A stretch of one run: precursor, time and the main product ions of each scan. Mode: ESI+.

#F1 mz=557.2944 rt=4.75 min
557.2936:100
542.2672:5
541.4226:7
541.3821:6
476.3348:4
423.2431:5
407.2995:5
397.4279:4
291.2024:6
281.1584:5
256.1715:6
232.1252:4
186.0712:6
131.0716:4

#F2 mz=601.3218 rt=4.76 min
601.3171:100
599.2747:26
596.6480:5
558.3817:5
479.2522:5
472.4564:5
323.8541:6
281.1712:7
279.0956:5
196.8748:7
183.1193:6
98.0614:5
93.0699:5
89.0589:7

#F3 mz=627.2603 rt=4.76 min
625.2460:7
625.0280:17
624.0294:100
567.2548:5
507.2142:6
477.9937:6
395.9769:11
325.1422:6
299.2589:6
289.9437:6
277.2183:5
264.9478:5
219.1478:5
123.1552:5

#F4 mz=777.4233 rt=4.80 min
777.4229:100
752.9147:10
734.2726:11
716.3412:10
713.3442:10
696.3563:12
414.1573:12
383.2617:12
376.2191:11
298.9541:11
251.0772:11
231.1169:10
215.1346:10
161.1292:9

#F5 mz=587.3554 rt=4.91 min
584.3409:7
558.0164:13
458.2652:5
439.2365:7
428.2654:5
306.1825:16
306.1545:7
305.1724:100
303.2598:5
287.1641:13
168.1065:6
159.1196:7
147.1236:5
131.0370:7

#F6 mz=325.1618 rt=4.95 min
325.1606:100
323.1883:19
307.2687:10
284.1920:8
265.1441:14
265.0809:7
263.1713:7
192.1853:13
174.9927:13
151.0752:7
105.0680:8
98.9790:7
95.0857:10
84.0801:8

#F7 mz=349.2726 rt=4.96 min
349.2685:100
347.2539:13
338.7286:11
331.2249:8
313.2190:5
282.1044:6
281.0405:9
261.1159:4
247.9333:5
243.1796:5
214.1289:6
208.9571:4
136.0123:5
107.0878:8

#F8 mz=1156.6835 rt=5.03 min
1156.6809:100
1138.6603:8
946.5274:8
945.5372:13
669.4183:11
601.3586:18
556.3310:24
538.3245:11
488.2756:12
443.2513:8
442.2678:8
425.2386:20
212.1660:13
184.1701:10

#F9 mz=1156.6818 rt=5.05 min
1156.6775:100
945.6057:12
945.4998:18
669.4175:42
601.3540:13
557.3286:14
556.3452:16
538.3284:42
488.2694:23
470.2625:14
443.2518:26
425.2411:21
214.0895:16
212.1641:26

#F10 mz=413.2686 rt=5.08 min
413.2636:100
411.3220:7
411.2013:23
396.3211:7
351.1821:29
351.1552:11
333.1857:7
307.1378:8
275.1842:9
225.0120:7
189.0155:7
162.1354:8
142.0938:9
121.1004:12

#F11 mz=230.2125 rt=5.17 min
230.2143:100
212.1999:19
212.1435:8
203.2177:12
202.2196:40
199.0809:8
184.2058:15
164.9462:7

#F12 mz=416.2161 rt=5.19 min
416.2172:2
136.0864:2
135.0818:13
133.0652:3
129.0546:2
120.0896:10
119.0858:100

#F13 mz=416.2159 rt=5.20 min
416.2140:5
414.3364:6
391.1420:5
353.3122:4
352.2868:4
171.0139:4
160.9730:5
147.0629:4
135.0821:12
122.1060:4
121.0971:4
120.0887:8
119.0857:100
87.0442:4

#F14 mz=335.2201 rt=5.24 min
335.2164:100
319.2565:7
317.2451:8
317.2163:6
290.0591:6
280.1959:6
242.2536:6
227.1799:6
213.1776:6
209.0939:6
158.1021:6
157.1245:6
138.1405:5
115.0590:6

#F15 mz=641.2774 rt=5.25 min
641.2734:100
639.3007:28
639.2542:7
638.2948:12
581.2601:16
461.2187:7
357.1514:11
200.1559:9
199.1497:20
171.1145:9
145.0942:8
135.1230:7
133.0831:9
129.0729:8

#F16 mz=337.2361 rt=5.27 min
337.2358:100
335.2198:12
324.8839:2
321.2266:2
317.1628:2
301.1747:2
163.1165:2
149.1316:3
147.1190:2
142.9832:3
130.0921:2
107.0474:2
100.0725:2
99.0787:2

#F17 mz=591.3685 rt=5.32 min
591.3738:100
568.0763:4
535.2553:7
476.2950:4
455.2637:6
337.2239:4
307.1916:5
301.1872:5
268.1967:4
244.2275:4
172.0721:4
123.1171:4
121.1013:4
79.0547:5

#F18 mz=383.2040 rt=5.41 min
383.2032:100
381.2605:10
381.1355:6
323.1842:32
257.2319:8
251.0648:7
194.1174:9
187.1344:7
185.1174:14
185.0584:6
137.1333:7
121.0684:8
99.0465:6
79.0523:7

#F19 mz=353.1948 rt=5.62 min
353.1980:100
351.2244:16
349.7469:7
313.1742:7
294.1734:7
293.1703:26
291.1979:8
251.1937:7
191.0664:8
175.1294:6
135.1183:9
102.0555:6
95.0873:6
75.0250:6

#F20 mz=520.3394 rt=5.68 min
520.3373:100
472.1798:11
463.2559:13
461.2528:13
454.1686:13
449.1645:16
261.1871:13
184.0733:60
176.9967:12
157.1261:16
141.0641:19
133.0857:10
104.1039:11
99.0784:19

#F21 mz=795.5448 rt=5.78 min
795.5396:100
792.9805:3
792.5830:3
745.3405:3
706.0754:4
677.3707:5
655.9418:4
397.3243:3
327.2365:3
284.1767:3
229.1290:3
197.1317:3
163.1496:3
161.8885:3

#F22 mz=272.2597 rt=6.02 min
272.2610:92
270.3096:9
254.2488:20
231.2526:24
230.2504:100
213.2353:14
212.2409:24
192.1851:5
175.1467:5
137.0583:6
97.1030:6
95.0887:5
86.0619:6
85.1046:7

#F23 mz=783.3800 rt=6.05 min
783.3831:100
781.3964:72
779.3821:16
724.3534:12
723.3525:29
721.3699:15
663.3391:9
603.3079:9
543.2933:9
541.3150:12
421.2716:12
221.1441:8
119.0830:10
87.0440:9

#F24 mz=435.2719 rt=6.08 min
435.2696:39
418.2624:7
417.2679:10
377.2410:11
348.1855:17
347.1854:100
196.0672:9
182.0576:12
160.0894:7
158.0845:15
133.1013:8
119.0843:8
114.0912:9
112.0752:8

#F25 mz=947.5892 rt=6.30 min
947.5920:100
944.6437:6
943.6407:9
943.5695:2
926.6225:1
862.4884:1
861.4821:3
699.4060:1
465.3085:1
347.1632:1
292.2303:1
133.0881:3
131.0860:1
89.0587:2

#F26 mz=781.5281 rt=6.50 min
781.5281:100
779.5775:1
779.5050:1
779.4213:1
778.5801:3
777.5799:7
760.5330:1
721.3733:1
177.1119:1
133.0860:2
89.0599:1

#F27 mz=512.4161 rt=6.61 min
512.4127:71
509.2979:7
497.3938:9
496.3915:20
495.3897:100
327.2002:30
301.2735:9
247.2103:8
221.1412:10
213.2207:6
177.1120:16
133.0862:26
89.0615:29
87.0432:7

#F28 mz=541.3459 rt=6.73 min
541.3467:100
539.3693:10
538.8643:10
530.8588:13
530.3610:6
254.1435:6
232.1287:6
221.1353:5
219.0396:5
177.1127:8
175.0975:5
133.0875:16
89.0605:11
87.0455:5

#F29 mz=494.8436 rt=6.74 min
494.8433:22
493.3145:49
486.8271:27
486.3356:28
436.2801:30
435.2754:71
395.2292:35
376.2579:21
375.2536:35
221.1416:20
188.1037:30
177.1136:35
133.0862:100
89.0587:80

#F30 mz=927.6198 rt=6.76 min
927.6207:100
925.4773:33
924.6793:5
924.5021:6
923.6705:8
923.5084:3
866.4561:3
865.4541:7
805.4341:5
686.3938:3
625.3648:6
177.1100:3
133.0847:3
89.0591:4

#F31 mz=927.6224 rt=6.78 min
927.6197:100
925.4802:32
924.6722:4
924.4950:4
923.6689:7
923.4920:6
866.4506:3
865.4648:5
805.4315:4
685.3929:5
625.3683:3
565.3470:3
133.0873:2
89.0584:3

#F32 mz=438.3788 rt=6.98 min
436.3611:7
422.3538:37
421.3536:100
384.1547:8
377.3231:13
239.1478:40
177.1107:18
141.1064:7
133.0859:24
127.1523:6
98.9846:7
90.0638:11
89.0613:30
85.1000:12

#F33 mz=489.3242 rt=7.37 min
489.3227:100
487.3026:7
478.3314:6
373.7189:8
373.2122:6
283.2678:7
221.1361:6
210.1206:11
199.1262:6
188.1091:6
155.1027:9
133.0856:20
124.0809:6
89.0594:21

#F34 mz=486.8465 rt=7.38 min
485.3330:21
481.2600:16
478.8289:18
478.3282:28
373.7186:31
373.2199:21
362.7213:18
337.2465:38
276.1587:26
254.1425:34
177.1123:27
166.0932:17
133.0857:42
89.0587:100

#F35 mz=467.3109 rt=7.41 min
467.3096:100
465.3215:6
456.8138:4
351.2055:10
232.1293:7
189.1326:5
188.1053:6
188.0724:9
177.1093:7
175.1300:4
135.1169:6
133.0870:6
126.0951:5
89.0610:6

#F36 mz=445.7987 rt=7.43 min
445.7996:100
443.3256:20
443.2922:30
429.3380:22
428.3621:28
427.3534:55
346.2945:18
283.2590:18
245.2314:17
183.1740:23
180.1901:16
165.0855:31
125.1337:20
89.0621:29

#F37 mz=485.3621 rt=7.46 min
485.3596:100
483.3514:11
473.9921:9
423.3000:8
349.1927:9
337.3223:9
336.3315:16
313.2579:8
276.2200:9
258.2382:10
240.0421:8
177.9743:16
155.1002:10
87.0446:10

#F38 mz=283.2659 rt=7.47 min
283.2643:100
265.2558:6
251.0100:9
245.1676:9
152.1533:9
135.1209:9
111.0783:8
110.1066:6
101.0603:8
99.1140:8
95.0846:13
91.0493:9
85.1030:9
81.0691:7

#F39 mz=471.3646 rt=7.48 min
471.3634:43
469.3149:100
469.2297:5
468.3018:11
466.1875:6
451.2115:6
316.2266:6
310.3090:5
309.2794:7
299.2527:6
188.0659:7
187.0736:7
159.0914:5
124.1163:5

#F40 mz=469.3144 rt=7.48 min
469.3125:100
467.3403:2
467.2615:2
466.5407:2
466.3273:2
459.0052:1
411.3022:3
316.2144:1
289.3002:2
235.2467:2
149.1349:2
133.0868:2
89.0590:2
81.0710:1

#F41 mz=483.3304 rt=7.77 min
483.3318:100
481.3471:44
387.0199:14
360.3037:12
339.3616:11
256.9318:9
239.1530:17
159.1295:10
157.1212:9
127.1498:10
117.0933:9
99.1152:9
97.0635:10
95.0885:9

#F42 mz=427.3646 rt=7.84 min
425.3234:17
425.2556:16
410.3494:35
409.3497:100
408.3830:43
395.3223:12
341.2873:14
289.2587:12
247.1637:21
225.1767:15
184.1267:19
150.0759:14
133.1029:34
113.0985:14

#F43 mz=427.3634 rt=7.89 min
425.3242:76
410.3545:16
409.3472:100
391.3310:16
313.2617:11
311.2974:16
301.2613:16
288.2492:12
165.1281:11
149.1310:10
121.1044:13
99.0827:11
97.0998:10
83.0837:19

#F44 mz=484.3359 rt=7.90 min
312.3024:21
311.2956:100
311.2425:8
301.2242:9
272.1987:13
267.2672:13
185.1400:8
173.1561:11
144.0771:13
133.0873:22
117.0903:10
115.1119:12
97.1010:20
87.0500:9

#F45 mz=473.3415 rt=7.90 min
471.3295:15
470.3504:14
367.3377:5
324.3206:6
312.2956:30
311.2924:100
310.1975:7
177.1138:35
133.0829:14
117.0900:11
115.1108:6
110.1071:5
109.1021:8
89.0614:14

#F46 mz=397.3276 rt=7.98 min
397.3304:100
379.3009:7
379.2861:4
352.3182:5
351.3661:4
317.2490:5
285.0946:11
269.1873:4
243.1745:4
201.1646:6

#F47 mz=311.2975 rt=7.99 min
311.2972:100
309.2915:11
309.2420:5
309.2097:7
294.3137:8
291.2621:7
270.2811:18
268.2957:7
259.8490:8
215.1850:8
215.0909:5
187.1511:9
129.1128:8

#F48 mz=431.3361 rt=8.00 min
383.3267:6
312.3038:19
311.2961:100
302.2865:4
295.2669:6
263.2343:7
214.9907:5
166.0868:21
149.1340:6
136.0522:6
120.0797:19
109.1034:4
98.9843:22
87.0460:9

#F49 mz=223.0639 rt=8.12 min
214.9903:19
209.9988:17
207.0305:30
200.9752:100
182.9724:19
159.9453:10
156.9830:22
155.9723:18

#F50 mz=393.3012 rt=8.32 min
393.2975:100
391.3011:11
391.1944:4
321.3189:2
294.2039:2
282.1775:2
270.3239:2
231.2146:2
208.1784:2
177.0728:2
157.0998:2
149.0210:8
133.0799:2
109.1037:3

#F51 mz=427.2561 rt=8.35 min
427.2509:28
425.2716:7
412.3808:8
411.3833:13
393.3721:25
281.0748:10
267.2715:6
265.0755:13
217.1404:7
213.0056:12
197.0140:6
127.1116:15
109.1012:100
87.0466:7

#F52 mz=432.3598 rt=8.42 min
432.3592:66
213.0052:6
203.1106:11
192.1124:10
191.1080:100
189.0964:14
164.0837:31
163.1112:5
163.0781:6
152.0827:13
151.0758:26
150.0702:7
116.9963:5
98.9849:48

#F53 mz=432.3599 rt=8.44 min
432.3586:91
415.3595:4
414.3533:7
192.1103:11
191.1080:100
190.0984:6
189.0926:9
175.0763:4
164.0842:21
152.0825:11
151.0748:10
123.0833:4
116.9945:6
98.9846:46

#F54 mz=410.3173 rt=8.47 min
410.3181:100
408.3302:15
335.3240:8
204.1174:7
191.1147:8
190.0970:9
189.0939:13
166.1835:9
151.0733:34
148.1189:7
133.1035:8
117.0949:8
115.0547:7
95.0826:7

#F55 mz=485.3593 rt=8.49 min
485.3562:100
483.4054:8
483.3628:11
483.3234:9
439.2532:5
313.2724:11
277.9915:7
241.1593:8
219.1822:5
215.0770:5
151.0793:7
135.1067:7
91.0850:9
87.0451:12

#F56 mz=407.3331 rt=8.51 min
405.3445:12
405.3141:24
405.2789:9
405.1860:27
329.1883:8
267.1707:9
180.1061:8
179.1039:8
163.1488:8
123.0458:11
116.9971:9
98.9846:100
89.0584:8
85.0994:11

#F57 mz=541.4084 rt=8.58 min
541.4085:100
539.4042:5
538.8797:5
537.4591:4
283.2684:5
282.2839:5
177.1627:4
176.1421:5
174.1434:4
159.1436:4
143.0138:5
139.1123:4
117.0902:11
101.0966:4

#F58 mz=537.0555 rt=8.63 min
535.3954:18
353.1261:16
340.3228:20
282.2804:100
255.1537:17
233.1725:23
221.1544:13
204.1529:27
186.1253:34
175.1342:42
146.1144:14
123.1154:16
117.0911:75
81.0301:16

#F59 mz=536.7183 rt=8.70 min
340.3317:19
283.2874:20
282.2796:76
233.1754:31
215.1423:36
186.1274:36
175.1379:30
146.1130:26
135.1050:18
117.0923:100
108.0843:25
99.0784:22
87.0430:42
81.0291:29

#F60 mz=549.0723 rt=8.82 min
291.2177:22
233.1772:51
204.1573:16
176.1362:8
175.1363:83
157.1218:9
146.1135:37
137.1046:16
118.0932:12
117.0915:100
115.0731:12
108.0873:21
99.0793:14
87.0480:9

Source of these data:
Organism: Homo sapiens
MS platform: maXis
Study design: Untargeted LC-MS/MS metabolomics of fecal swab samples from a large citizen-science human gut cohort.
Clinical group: unhealthy (not otherwise specified)
Material: feces
Extract: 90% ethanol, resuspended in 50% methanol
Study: AmericanGut3K dataset
